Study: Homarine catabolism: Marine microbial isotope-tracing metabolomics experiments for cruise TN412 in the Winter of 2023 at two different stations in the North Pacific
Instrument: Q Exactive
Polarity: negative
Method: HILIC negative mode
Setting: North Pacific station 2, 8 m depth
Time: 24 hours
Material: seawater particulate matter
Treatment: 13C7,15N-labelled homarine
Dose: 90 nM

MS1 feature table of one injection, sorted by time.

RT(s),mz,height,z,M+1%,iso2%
5,152.035,1.5e5,-,-,-
5,112.998,1.5e5,-,-,-
5,148.015,1.4e5,-,-,-
6,159.834,1.7e5,-,-,-
8,118.941,2.8e5,-,-,-
8,696.775,2.8e5,-,-,-
8,224.906,2.4e5,-,-,-
8,418.852,1.7e5,-,-,-
9,100.001,2.9e5,-,-,-
9,442.865,2.3e5,-,-,-
9,165.973,1.0e5,-,-,-
9,313.918,5.6e4,-,-,-
9,789.404,3.4e5,-,-,-
9,590.815,3.0e5,-,-,-
9,633.796,2.5e5,-,-,-
9,621.815,1.8e5,-,-,-
9,772.246,1.7e5,-,-,-
9,389.877,1.7e5,-,-,-
9,860.047,1.6e5,-,-,-
9,719.096,1.2e5,-,-,-
9,101.988,1.1e5,-,-,-
10,802.741,3.2e5,-,-,-
10,877.707,2.7e5,-,-,-
10,686.278,2.7e5,2,56,-
10,754.083,2.6e5,-,-,-
10,767.414,2.3e5,-,-,-
10,739.262,2.0e5,-,-,-
10,749.761,1.9e5,-,-,-
10,648.119,1.5e5,-,-,-
10,256.236,1.4e5,-,-,-
10,568.833,1.2e5,-,-,-
10,663.806,1.2e5,-,-,-
10,61.027,1.2e5,-,-,-
10,897.703,1.1e5,-,-,-
10,674.799,1.1e5,-,-,-
10,548.828,1.1e5,-,-,-
11,378.886,2.6e5,-,-,-
11,91.021,2.4e5,-,-,-
11,537.833,1.5e5,-,-,-
11,683.773,1.5e5,-,-,-
